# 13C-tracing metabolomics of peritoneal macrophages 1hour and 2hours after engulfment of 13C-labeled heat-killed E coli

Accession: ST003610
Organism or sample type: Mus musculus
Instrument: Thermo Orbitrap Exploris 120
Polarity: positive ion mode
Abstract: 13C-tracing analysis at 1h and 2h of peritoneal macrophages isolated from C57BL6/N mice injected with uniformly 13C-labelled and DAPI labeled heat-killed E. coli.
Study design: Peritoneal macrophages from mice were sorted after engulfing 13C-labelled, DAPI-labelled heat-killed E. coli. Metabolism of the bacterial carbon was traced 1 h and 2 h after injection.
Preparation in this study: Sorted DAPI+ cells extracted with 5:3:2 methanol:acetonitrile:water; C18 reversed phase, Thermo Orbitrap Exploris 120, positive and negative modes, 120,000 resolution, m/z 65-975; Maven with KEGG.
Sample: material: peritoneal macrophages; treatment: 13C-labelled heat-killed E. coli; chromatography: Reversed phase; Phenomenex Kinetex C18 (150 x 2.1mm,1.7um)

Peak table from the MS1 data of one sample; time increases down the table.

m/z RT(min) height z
101.071 2.99 4.8e5 -
138.103 2.99 2.4e5 -
140.118 2.99 2.0e5 -
99.092 2.99 1.8e5 -
113.108 2.99 1.7e5 -
114.103 2.99 1.5e5 -
131.082 2.99 1.2e5 -
412.189 2.99 7.4e4 -
312.362 2.99 5.3e4 -
130.098 2.99 4.9e4 -
371.163 2.99 7.0e5 1
228.196 2.99 2.3e5 1
496.421 2.99 1.9e5 1
439.150 2.99 1.7e5 1
226.180 2.99 1.6e5 -
244.191 2.99 1.5e5 -
507.138 2.99 1.0e5 1
408.308 2.99 9.7e4 -
645.466 2.99 5.7e4 -
501.377 2.99 4.8e4 -
429.121 3.00 1.1e5 1
452.395 3.00 2.0e5 1
457.350 3.00 8.5e4 -
408.368 3.01 1.9e5 1
413.324 3.01 1.1e5 -
623.453 3.01 4.8e4 2
566.176 3.02 1.1e5 1
601.440 3.02 5.1e4 2
70.065 3.02 4.9e4 -
364.342 3.03 1.3e5 -
369.298 3.03 9.4e4 -
670.511 3.03 5.0e4 -
393.206 3.03 3.3e5 1
415.188 3.03 1.3e5 -
789.233 3.03 1.0e5 -
347.316 3.03 5.7e4 -
528.393 3.03 5.7e4 -
369.384 3.04 1.1e5 -
579.427 3.04 8.2e4 2
112.520 3.04 5.0e4 -
816.589 3.04 8.2e4 1
626.484 3.04 7.5e4 -
110.522 3.04 6.7e4 -
808.583 3.05 1.3e6 1
768.588 3.05 8.4e5 1
742.573 3.05 6.6e5 1
832.583 3.05 4.2e5 1
818.604 3.05 3.7e5 1
766.573 3.05 2.4e5 1
844.620 3.05 2.3e5 1
155.129 3.05 2.0e5 -
792.588 3.05 2.0e5 1
169.145 3.05 2.0e5 -
194.140 3.05 1.9e5 -
834.600 3.05 1.9e5 1
740.557 3.05 1.3e5 1
860.615 3.05 1.1e5 1
86.952 3.05 1.0e5 -
84.062 3.05 8.7e4 -
395.220 3.05 6.2e4 -
182.140 3.05 5.6e4 -
89.843 3.05 5.4e4 -
231.135 3.05 5.4e4 -
249.182 3.05 5.0e4 -
506.379 3.05 5.0e4 -
219.135 3.05 5.0e4 -
176.106 3.05 4.8e4 -
218.140 3.05 4.7e4 -
90.977 3.05 8.5e5 -
140.068 3.05 2.5e5 -
79.029 3.05 5.1e4 -
582.458 3.06 1.0e5 -
484.366 3.06 7.0e4 2
557.413 3.06 5.8e4 2
328.321 3.06 6.0e4 -
790.231 3.07 7.3e4 1
538.432 3.07 6.3e4 -
884.608 3.08 1.4e5 1
535.400 3.08 8.9e4 2
462.353 3.08 5.6e4 2
862.625 3.08 2.0e5 1
494.405 3.08 8.6e4 -
406.329 3.09 7.6e4 -
110.522 3.09 5.9e4 -
450.379 3.09 5.7e4 -
513.387 3.09 1.2e5 2
788.233 3.10 1.4e5 -
411.309 3.10 4.6e4 -
491.374 3.11 8.9e4 2
924.271 3.11 8.2e4 -
640.195 3.11 8.1e4 -
126.103 3.12 9.7e5 1
128.118 3.12 7.2e5 -
153.114 3.12 6.6e5 -
112.087 3.12 6.2e5 -
87.092 3.12 5.0e5 -
111.092 3.12 4.4e5 -
151.098 3.12 4.2e5 -
167.129 3.12 3.9e5 -
165.113 3.12 3.6e5 -
138.103 3.12 2.6e5 -
155.129 3.12 2.5e5 -
122.071 3.12 2.3e5 -
192.124 3.12 2.1e5 -
179.129 3.12 2.0e5 -
152.118 3.12 1.7e5 -
206.140 3.12 1.6e5 -
178.109 3.12 1.5e5 -
129.066 3.12 1.5e5 -
154.134 3.12 1.3e5 -
119.082 3.12 6.2e4 -
231.135 3.12 5.6e4 -
925.271 3.13 7.2e4 1
774.596 3.13 5.2e4 -
730.569 3.14 5.2e4 1
664.458 3.15 1.9e5 1
709.515 3.15 5.7e4 -
87.092 3.16 3.6e5 -
457.287 3.16 1.2e5 1
686.541 3.16 9.9e4 1
479.269 3.16 8.6e4 -
663.454 3.17 4.3e5 -
681.484 3.17 3.0e5 -
731.492 3.17 1.5e5 -
99.056 3.17 8.3e5 -
123.079 3.17 3.0e5 -
101.035 3.17 2.1e5 -
202.109 3.17 7.8e4 -
121.064 3.17 4.8e4 -
110.522 3.18 7.9e4 -
642.515 3.18 1.2e5 1
680.481 3.19 6.6e5 -
685.436 3.19 4.1e5 1
682.487 3.19 8.6e4 -
763.603 3.19 5.3e4 -
628.195 3.19 6.9e5 1
708.512 3.19 9.8e4 -
645.466 3.19 4.5e4 -
598.489 3.20 1.6e5 1
633.151 3.20 1.3e5 1
407.436 3.20 1.1e5 -
443.137 3.20 6.0e4 -
732.495 3.20 7.5e4 -
128.118 3.21 7.0e5 -
110.071 3.21 4.5e5 -
97.076 3.21 4.2e5 -
111.092 3.21 3.7e5 -
385.178 3.21 3.2e5 1
113.108 3.21 1.4e5 -
175.098 3.21 8.0e4 -
521.153 3.21 5.5e4 -
608.448 3.21 5.4e4 2
623.453 3.21 4.7e4 2
554.463 3.21 1.9e5 1
453.166 3.21 9.7e4 -
111.020 3.22 1.1e6 -
172.115 3.22 3.3e5 1
471.105 3.22 2.4e5 1
204.088 3.22 4.6e4 -
110.522 3.23 6.9e4 -
601.440 3.23 6.7e4 -
586.434 3.23 4.7e4 2
510.437 3.23 2.1e5 1
763.603 3.23 5.2e4 -
515.392 3.23 4.9e4 -
112.087 3.24 4.4e5 -
466.410 3.24 1.9e5 1
471.366 3.24 8.6e4 -
579.427 3.24 6.1e4 2
647.459 3.24 5.9e4 1
422.384 3.25 1.5e5 1
110.522 3.25 7.7e4 -
427.339 3.25 7.4e4 -
175.097 3.26 5.3e4 -
557.413 3.26 5.6e4 2
542.408 3.27 5.3e4 2
378.358 3.27 9.9e4 1
301.075 3.27 7.1e4 -
280.097 3.27 6.0e4 -
383.313 3.28 7.2e4 -
208.156 3.28 1.4e5 -
535.400 3.28 7.2e4 2
235.167 3.28 6.4e4 -
126.103 3.29 7.1e5 -
153.114 3.29 4.8e5 -
111.092 3.29 3.9e5 -
151.098 3.29 3.4e5 -
167.129 3.29 2.8e5 1
165.113 3.29 2.8e5 -
155.129 3.29 2.1e5 -
169.145 3.29 1.7e5 -
179.129 3.29 1.7e5 -
178.109 3.29 1.4e5 -
177.113 3.29 1.4e5 -
180.124 3.29 1.2e5 -
206.140 3.29 1.1e5 -
154.134 3.29 1.0e5 -
175.098 3.29 1.0e5 -
202.109 3.29 8.9e4 -
166.134 3.29 8.5e4 -
